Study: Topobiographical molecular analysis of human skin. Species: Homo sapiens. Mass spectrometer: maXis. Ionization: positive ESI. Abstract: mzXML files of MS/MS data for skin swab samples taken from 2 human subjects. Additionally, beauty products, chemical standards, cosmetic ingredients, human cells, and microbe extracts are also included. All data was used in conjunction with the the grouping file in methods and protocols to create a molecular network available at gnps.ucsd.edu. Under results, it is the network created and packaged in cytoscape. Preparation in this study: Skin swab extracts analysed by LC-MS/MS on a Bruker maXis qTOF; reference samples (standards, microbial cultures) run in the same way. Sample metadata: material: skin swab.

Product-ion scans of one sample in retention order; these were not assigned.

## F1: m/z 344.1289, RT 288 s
105.033 / 590, 106.039 / 52, 115.078 / 45, 155.069 / 133, 156.109 / 42, 163.075 / 1000, 164.079 / 143, 170.127 / 54, 179.143 / 74, 251.077 / 156, 252.090 / 77, 261.106 / 55, 273.067 / 54, 309.211 / 87, 325.199 / 74, 327.220 / 54, 342.282 / 44, 344.129 / 588

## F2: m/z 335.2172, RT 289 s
105.031 / 18, 137.133 / 22, 149.061 / 92, 150.062 / 107, 151.065 / 43, 181.155 / 20, 193.123 / 20, 195.129 / 19, 248.160 / 28, 253.253 / 19, 272.901 / 25, 283.120 / 20, 307.767 / 23, 311.184 / 22, 318.203 / 29, 319.285 / 20, 333.201 / 85, 335.218 / 1000

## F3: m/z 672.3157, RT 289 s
105.032 / 363, 107.048 / 202, 121.101 / 218, 151.078 / 202, 183.082 / 274, 203.059 / 218, 258.098 / 210, 309.140 / 330, 335.218 / 298, 337.107 / 355, 365.131 / 226, 444.004 / 266, 452.316 / 210, 509.290 / 234, 527.824 / 210, 669.271 / 1000, 669.351 / 258, 670.272 / 500

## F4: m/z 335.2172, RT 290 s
105.032 / 82, 149.058 / 151, 150.063 / 78, 163.076 / 48, 191.106 / 46, 201.007 / 48, 222.132 / 50, 229.191 / 46, 237.148 / 46, 259.166 / 66, 262.254 / 46, 269.222 / 56, 281.193 / 46, 293.166 / 44, 304.105 / 48, 319.185 / 56, 333.203 / 193, 335.220 / 1000

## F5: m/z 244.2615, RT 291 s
103.069 / 32, 105.032 / 39, 113.061 / 37, 119.077 / 37, 165.093 / 34, 169.123 / 32, 179.109 / 39, 187.011 / 39, 202.100 / 37, 211.092 / 34, 226.039 / 47, 226.250 / 105, 227.128 / 32, 227.260 / 35, 228.130 / 34, 241.043 / 41, 244.262 / 1000

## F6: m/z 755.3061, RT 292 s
95.087 / 76, 141.071 / 166, 152.079 / 79, 169.102 / 101, 177.090 / 113, 195.119 / 124, 253.157 / 127, 311.194 / 82, 395.191 / 99, 434.740 / 90, 444.284 / 79, 481.551 / 87, 489.252 / 90, 553.273 / 99, 699.379 / 85, 723.474 / 82, 753.477 / 93, 755.312 / 1000

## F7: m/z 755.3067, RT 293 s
105.066 / 94, 117.070 / 99, 131.088 / 112, 147.083 / 110, 168.085 / 87, 177.086 / 79, 194.111 / 107, 195.115 / 161, 210.137 / 87, 243.161 / 77, 253.158 / 94, 455.211 / 102, 496.295 / 94, 576.247 / 84, 629.387 / 94, 752.435 / 89, 753.375 / 99, 755.310 / 1000

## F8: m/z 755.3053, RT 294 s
111.045 / 80, 149.096 / 145, 167.081 / 186, 176.123 / 75, 188.122 / 70, 195.113 / 124, 365.166 / 80, 387.213 / 70, 428.223 / 83, 456.190 / 106, 462.102 / 90, 468.285 / 72, 509.299 / 80, 515.217 / 80, 674.297 / 85, 752.373 / 80, 753.405 / 101, 755.310 / 1000

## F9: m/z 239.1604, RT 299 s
95.086 / 95, 105.032 / 342, 106.036 / 49, 111.045 / 47, 117.087 / 45, 121.062 / 52, 121.101 / 45, 123.118 / 52, 139.109 / 47, 143.100 / 52, 163.076 / 570, 164.078 / 198, 167.038 / 49, 169.094 / 56, 187.158 / 58, 192.185 / 47, 219.107 / 49, 239.162 / 1000

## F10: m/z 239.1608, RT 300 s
104.956 / 68, 105.033 / 346, 116.999 / 92, 121.070 / 92, 123.047 / 96, 135.041 / 82, 137.053 / 79, 145.100 / 106, 163.074 / 1000, 164.078 / 72, 164.157 / 82, 165.080 / 82, 178.997 / 72, 197.106 / 86, 220.106 / 79, 226.939 / 75, 236.986 / 86, 239.161 / 421

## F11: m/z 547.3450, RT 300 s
152.025 / 123, 217.106 / 200, 217.139 / 296, 227.129 / 165, 245.139 / 350, 246.139 / 146, 285.204 / 138, 304.123 / 119, 337.104 / 231, 359.240 / 308, 360.242 / 223, 369.225 / 246, 387.238 / 1000, 475.255 / 131, 511.325 / 254, 529.335 / 719, 530.340 / 188, 545.340 / 231

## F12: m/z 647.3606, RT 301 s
135.087 / 110, 155.065 / 104, 227.129 / 123, 335.208 / 98, 337.104 / 1000, 348.192 / 98, 356.709 / 114, 389.207 / 98, 441.249 / 166, 442.243 / 132, 459.254 / 98, 573.331 / 114, 612.345 / 129, 629.359 / 172, 630.373 / 89, 645.265 / 92, 645.389 / 135, 647.359 / 86

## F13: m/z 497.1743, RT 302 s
123.040 / 38, 143.107 / 38, 150.056 / 38, 150.100 / 42, 158.105 / 40, 249.154 / 40, 261.109 / 147, 289.192 / 40, 293.177 / 42, 334.161 / 50, 338.104 / 43, 375.203 / 42, 383.104 / 57, 440.734 / 43, 461.320 / 57, 483.315 / 47, 494.711 / 43, 497.177 / 1000

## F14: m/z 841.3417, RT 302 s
105.067 / 99, 147.078 / 102, 169.097 / 90, 181.099 / 96, 205.095 / 102, 257.124 / 124, 270.047 / 79, 279.172 / 127, 286.278 / 102, 339.195 / 90, 481.222 / 90, 502.493 / 88, 519.251 / 76, 530.820 / 76, 601.268 / 76, 730.701 / 76, 826.449 / 96, 841.344 / 1000

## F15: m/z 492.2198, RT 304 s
105.033 / 317, 106.037 / 90, 117.090 / 727, 118.093 / 65, 149.021 / 100, 149.059 / 1000, 150.064 / 132, 163.074 / 86, 193.085 / 400, 194.089 / 116, 211.096 / 144, 265.106 / 74, 320.134 / 95, 341.100 / 338, 342.102 / 76, 399.144 / 127, 475.191 / 102, 490.311 / 83

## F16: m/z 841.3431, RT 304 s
105.070 / 120, 119.086 / 96, 129.068 / 68, 131.083 / 88, 167.087 / 51, 169.100 / 81, 268.259 / 57, 273.150 / 72, 279.170 / 184, 499.361 / 74, 523.567 / 57, 601.248 / 62, 700.319 / 64, 701.371 / 68, 782.332 / 68, 839.327 / 88, 839.441 / 61, 841.345 / 1000

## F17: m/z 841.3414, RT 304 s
117.069 / 76, 155.083 / 65, 181.099 / 41, 195.113 / 44, 207.113 / 45, 209.130 / 48, 279.173 / 88, 284.160 / 55, 339.192 / 51, 481.216 / 87, 483.217 / 44, 542.244 / 50, 601.261 / 67, 700.334 / 63, 722.389 / 43, 728.993 / 52, 837.410 / 50, 841.346 / 1000

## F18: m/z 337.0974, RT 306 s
105.073 / 453, 133.100 / 221, 164.111 / 210, 175.145 / 210, 182.926 / 210, 198.143 / 221, 199.062 / 221, 207.093 / 221, 209.130 / 263, 217.155 / 253, 219.140 / 242, 241.107 / 210, 244.030 / 232, 279.233 / 242, 317.211 / 242, 319.217 / 253, 319.275 / 253, 335.217 / 1000

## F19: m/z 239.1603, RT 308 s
105.034 / 405, 106.035 / 78, 128.059 / 66, 135.048 / 66, 139.084 / 72, 158.999 / 64, 162.057 / 87, 163.076 / 777, 164.079 / 142, 174.084 / 64, 175.027 / 64, 181.126 / 64, 194.100 / 69, 209.026 / 66, 209.066 / 72, 220.133 / 69, 221.039 / 66, 239.161 / 1000

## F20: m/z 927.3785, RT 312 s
105.071 / 106, 117.070 / 127, 119.089 / 106, 131.084 / 167, 141.069 / 109, 191.085 / 98, 219.119 / 125, 247.144 / 101, 263.165 / 125, 306.190 / 98, 425.235 / 98, 447.213 / 125, 566.957 / 114, 567.253 / 138, 568.268 / 93, 923.013 / 210, 924.014 / 241, 927.386 / 1000

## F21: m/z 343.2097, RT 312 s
95.087 / 50, 97.108 / 48, 105.033 / 573, 106.038 / 117, 121.110 / 52, 155.104 / 58, 163.075 / 1000, 164.077 / 125, 171.106 / 52, 201.154 / 60, 207.107 / 54, 225.131 / 54, 225.182 / 54, 245.084 / 52, 261.128 / 52, 295.192 / 52, 297.128 / 50, 325.202 / 115

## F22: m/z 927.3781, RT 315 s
117.070 / 76, 128.062 / 78, 131.084 / 71, 175.109 / 59, 193.102 / 61, 219.112 / 59, 247.147 / 55, 263.169 / 68, 365.209 / 68, 417.194 / 70, 529.344 / 59, 567.252 / 65, 568.264 / 73, 627.277 / 93, 923.012 / 229, 924.015 / 71, 925.372 / 56, 927.381 / 1000

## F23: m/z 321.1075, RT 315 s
107.087 / 39, 125.095 / 39, 125.129 / 41, 147.083 / 37, 148.109 / 35, 189.111 / 41, 192.017 / 44, 197.005 / 39, 227.053 / 39, 252.090 / 41, 253.013 / 44, 259.170 / 46, 261.112 / 46, 279.157 / 44, 279.190 / 37, 302.222 / 37, 305.150 / 39, 321.109 / 1000

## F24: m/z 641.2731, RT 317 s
91.055 / 67, 107.083 / 50, 120.086 / 76, 125.062 / 53, 131.086 / 51, 153.094 / 50, 199.146 / 74, 309.846 / 51, 331.188 / 53, 335.216 / 67, 337.116 / 55, 337.188 / 50, 362.156 / 55, 383.155 / 50, 462.298 / 50, 638.318 / 65, 638.371 / 51, 641.277 / 1000

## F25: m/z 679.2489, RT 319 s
121.101 / 58, 125.092 / 62, 133.107 / 38, 211.135 / 38, 254.184 / 34, 261.138 / 37, 283.090 / 41, 323.941 / 38, 335.215 / 90, 337.103 / 431, 338.110 / 140, 365.135 / 1000, 365.352 / 38, 366.140 / 288, 403.251 / 52, 461.256 / 38, 552.761 / 41, 677.402 / 68

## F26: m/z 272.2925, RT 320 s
95.084 / 38, 109.099 / 33, 135.120 / 38, 142.167 / 30, 151.109 / 34, 181.089 / 34, 201.165 / 49, 221.190 / 30, 229.068 / 33, 233.971 / 31, 247.080 / 34, 253.164 / 34, 253.217 / 24, 254.244 / 31, 255.110 / 30, 270.314 / 1000, 272.293 / 121

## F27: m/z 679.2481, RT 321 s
97.097 / 36, 105.029 / 50, 149.058 / 120, 188.016 / 45, 304.157 / 36, 337.103 / 490, 338.107 / 151, 359.128 / 38, 363.215 / 42, 365.134 / 1000, 365.199 / 53, 365.231 / 36, 366.138 / 201, 367.139 / 66, 369.243 / 42, 522.729 / 36, 659.358 / 46, 676.417 / 50

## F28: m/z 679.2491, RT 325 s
107.087 / 34, 133.105 / 28, 222.113 / 23, 225.176 / 24, 243.100 / 27, 247.038 / 25, 286.159 / 25, 337.103 / 393, 337.157 / 23, 338.108 / 143, 365.135 / 1000, 365.228 / 33, 366.137 / 205, 367.145 / 77, 367.221 / 24, 419.261 / 26, 508.250 / 27, 672.368 / 23

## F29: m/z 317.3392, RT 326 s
105.033 / 330, 106.039 / 34, 149.059 / 1000, 150.063 / 222, 151.065 / 36, 155.144 / 32, 245.225 / 20, 263.237 / 56, 281.251 / 20, 315.340 / 20

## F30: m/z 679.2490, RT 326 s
119.083 / 27, 123.083 / 21, 131.155 / 22, 169.066 / 24, 203.144 / 21, 241.042 / 20, 335.129 / 23, 337.103 / 549, 338.108 / 81, 339.111 / 36, 365.135 / 1000, 365.188 / 29, 365.230 / 21, 366.138 / 226, 367.144 / 38, 367.241 / 34, 379.292 / 21, 473.310 / 33
